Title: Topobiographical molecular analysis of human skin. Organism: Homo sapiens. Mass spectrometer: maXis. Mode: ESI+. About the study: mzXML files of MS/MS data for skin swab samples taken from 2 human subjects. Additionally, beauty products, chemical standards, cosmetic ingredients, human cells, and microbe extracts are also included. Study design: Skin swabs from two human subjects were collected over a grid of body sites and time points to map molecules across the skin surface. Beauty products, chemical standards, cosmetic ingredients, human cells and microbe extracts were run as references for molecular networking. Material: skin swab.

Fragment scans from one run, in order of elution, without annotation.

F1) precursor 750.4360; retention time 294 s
<peaks>
155.0824 ... 24
187.1145 ... 25
195.1129 ... 45
253.1586 ... 51
313.1786 ... 31
433.2257 ... 30
451.2354 ... 36
613.2836 ... 100
673.3119 ... 42
674.3126 ... 29
</peaks>

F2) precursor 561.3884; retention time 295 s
<peaks>
213.1131 ... 39
227.1259 ... 80
355.2099 ... 37
373.2204 ... 57
387.2390 ... 39
388.2375 ... 38
401.2177 ... 75
525.3048 ... 62
543.3177 ... 100
544.3159 ... 30
</peaks>

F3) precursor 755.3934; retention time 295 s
<peaks>
95.0493 ... 64
105.0709 ... 71
117.0693 ... 61
129.0670 ... 77
154.0780 ... 72
185.0948 ... 75
195.1157 ... 78
203.0848 ... 83
314.1863 ... 84
455.2073 ... 100
</peaks>

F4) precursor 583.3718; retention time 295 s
<peaks>
239.1681 ... 70
267.1576 ... 53
293.1734 ... 50
303.1173 ... 58
411.0296 ... 50
445.6864 ... 50
565.3032 ... 58
580.3741 ... 53
581.2938 ... 100
581.3334 ... 52
</peaks>

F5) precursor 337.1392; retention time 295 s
<peaks>
105.0671 ... 24
106.0384 ... 25
211.0883 ... 39
222.1588 ... 25
259.1647 ... 25
275.2041 ... 25
299.2195 ... 27
331.1748 ... 25
335.1845 ... 48
335.2183 ... 100
</peaks>

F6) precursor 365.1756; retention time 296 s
<peaks>
134.1141 ... 14
144.1043 ... 15
207.1739 ... 20
243.0966 ... 17
307.1878 ... 31
345.2348 ... 18
348.2549 ... 100
349.2561 ... 19
353.6655 ... 15
363.2177 ... 21
</peaks>

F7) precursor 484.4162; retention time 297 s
<peaks>
122.9877 ... 93
141.1096 ... 96
202.0576 ... 96
227.1276 ... 96
305.1814 ... 96
307.1678 ... 96
314.1694 ... 96
345.2363 ... 89
377.1724 ... 100
482.2792 ... 93
</peaks>

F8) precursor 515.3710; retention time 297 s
<peaks>
116.0141 ... 37
273.2573 ... 25
279.1542 ... 23
291.2674 ... 24
307.0912 ... 21
319.2628 ... 100
320.2624 ... 22
424.2467 ... 20
497.3085 ... 57
498.3002 ... 27
</peaks>

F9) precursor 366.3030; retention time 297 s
<peaks>
119.0726 ... 24
123.0406 ... 24
127.0804 ... 24
188.0023 ... 23
239.1190 ... 23
243.1012 ... 37
249.1524 ... 32
262.0469 ... 23
318.1641 ... 23
348.2561 ... 100
</peaks>

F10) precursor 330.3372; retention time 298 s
<peaks>
105.0330 ... 17
149.0587 ... 36
150.0653 ... 9
262.2538 ... 5
264.2694 ... 20
265.2706 ... 6
276.2681 ... 6
294.2790 ... 100
295.2826 ... 15
312.2897 ... 8
</peaks>

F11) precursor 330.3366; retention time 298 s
<peaks>
105.0314 ... 26
106.0358 ... 11
123.1157 ... 11
149.0597 ... 100
163.1083 ... 12
211.2036 ... 11
264.2682 ... 17
294.2790 ... 78
295.2820 ... 29
312.2903 ... 15
</peaks>

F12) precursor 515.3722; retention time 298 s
<peaks>
116.0133 ... 42
227.1323 ... 42
261.1160 ... 41
274.2544 ... 41
291.2655 ... 47
303.1216 ... 72
319.2641 ... 100
480.3429 ... 40
497.3036 ... 37
499.2939 ... 48
</peaks>

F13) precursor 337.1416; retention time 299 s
<peaks>
95.0538 ... 38
100.9679 ... 32
105.0325 ... 30
125.0958 ... 29
127.1073 ... 29
161.0908 ... 37
194.1140 ... 29
219.1112 ... 35
321.2108 ... 30
335.2241 ... 100
</peaks>

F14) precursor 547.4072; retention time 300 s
<peaks>
245.1383 ... 32
337.1044 ... 39
359.2399 ... 79
369.2301 ... 39
387.2362 ... 74
388.2331 ... 24
511.3293 ... 29
529.3366 ... 100
530.3416 ... 37
545.3472 ... 25
</peaks>

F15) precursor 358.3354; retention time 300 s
<peaks>
105.0320 ... 24
144.1026 ... 8
163.0749 ... 100
164.0777 ... 8
197.1897 ... 16
299.2201 ... 63
300.2231 ... 17
340.2963 ... 6
341.1958 ... 6
356.2780 ... 15
</peaks>

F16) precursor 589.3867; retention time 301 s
<peaks>
125.0945 ... 32
213.1129 ... 33
227.1269 ... 85
383.2067 ... 65
397.2214 ... 57
401.2154 ... 100
402.2198 ... 31
415.2331 ... 76
553.2980 ... 54
571.3121 ... 56
</peaks>

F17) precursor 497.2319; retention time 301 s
<peaks>
119.0829 ... 32
261.1097 ... 100
262.1151 ... 34
323.2258 ... 27
331.1312 ... 29
331.1673 ... 26
463.3076 ... 31
475.2219 ... 25
491.2216 ... 39
495.3205 ... 26
</peaks>

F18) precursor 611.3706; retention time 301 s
<peaks>
213.1107 ... 97
305.1812 ... 91
337.1046 ... 89
383.2201 ... 83
559.3621 ... 100
593.3542 ... 94
595.3998 ... 94
608.3171 ... 91
609.2972 ... 100
609.3445 ... 86
</peaks>

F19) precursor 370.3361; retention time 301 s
<peaks>
191.1788 ... 6
209.1896 ... 12
309.2079 ... 6
311.2210 ... 62
312.2250 ... 13
368.2790 ... 100
</peaks>

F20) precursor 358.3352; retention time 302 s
<peaks>
102.0616 ... 7
105.0332 ... 23
109.1012 ... 7
163.0749 ... 100
164.0820 ... 10
254.1196 ... 6
299.2212 ... 33
300.2341 ... 8
340.2836 ... 17
356.2804 ... 19
</peaks>

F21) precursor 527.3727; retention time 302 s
<peaks>
105.0335 ... 51
116.0145 ... 57
121.0999 ... 53
153.0924 ... 53
158.1068 ... 57
331.2657 ... 78
332.2673 ... 100
455.3542 ... 72
492.2768 ... 61
509.3076 ... 57
</peaks>

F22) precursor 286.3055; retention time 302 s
<peaks>
197.1941 ... 4
238.2541 ... 14
250.2540 ... 15
251.2590 ... 4
262.1361 ... 5
268.2633 ... 100
269.2678 ... 19
</peaks>

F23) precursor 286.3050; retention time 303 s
<peaks>
197.0976 ... 5
238.2550 ... 17
250.2504 ... 10
251.2375 ... 9
251.2596 ... 6
257.1141 ... 4
266.1569 ... 6
268.2650 ... 100
269.2628 ... 30
270.2686 ... 7
</peaks>

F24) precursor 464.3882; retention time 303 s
<peaks>
121.0398 ... 78
131.0843 ... 92
144.1115 ... 81
189.1572 ... 84
297.1665 ... 81
307.1889 ... 100
332.7108 ... 76
428.2760 ... 76
429.3026 ... 89
462.3083 ... 81
</peaks>

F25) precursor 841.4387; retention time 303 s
<peaks>
109.0673 ... 41
131.0850 ... 56
180.0904 ... 48
239.1252 ... 42
279.1706 ... 100
370.2990 ... 57
421.1995 ... 41
541.2437 ... 68
661.2820 ... 60
662.2778 ... 45
</peaks>

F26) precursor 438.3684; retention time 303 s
<peaks>
91.0572 ... 68
120.0880 ... 68
228.0681 ... 68
237.1340 ... 73
257.0886 ... 86
319.1935 ... 73
320.1355 ... 73
361.2359 ... 76
436.2791 ... 100
436.8272 ... 73
</peaks>

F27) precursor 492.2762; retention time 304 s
<peaks>
105.0337 ... 21
117.0917 ... 42
149.0244 ... 17
149.0591 ... 100
150.0631 ... 14
163.0793 ... 12
193.0875 ... 36
194.0922 ... 12
341.1010 ... 47
342.1028 ... 8
</peaks>

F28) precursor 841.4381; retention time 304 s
<peaks>
105.0708 ... 60
168.0934 ... 42
221.1303 ... 60
279.1714 ... 47
280.1706 ... 38
370.3009 ... 100
481.2202 ... 68
541.2422 ... 55
661.2831 ... 43
701.3081 ... 39
</peaks>

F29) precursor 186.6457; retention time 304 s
<peaks>
94.9686 ... 26
103.0543 ... 27
127.0729 ... 27
150.0452 ... 27
158.0970 ... 26
167.1076 ... 45
171.1022 ... 29
178.1123 ... 27
179.1142 ... 100
185.1159 ... 30
</peaks>

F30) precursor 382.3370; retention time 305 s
<peaks>
109.1005 ... 6
121.1054 ... 5
165.1653 ... 12
192.1412 ... 5
193.1954 ... 6
209.1532 ... 6
221.1902 ... 9
323.2216 ... 100
324.2254 ... 21
333.2768 ... 5
</peaks>
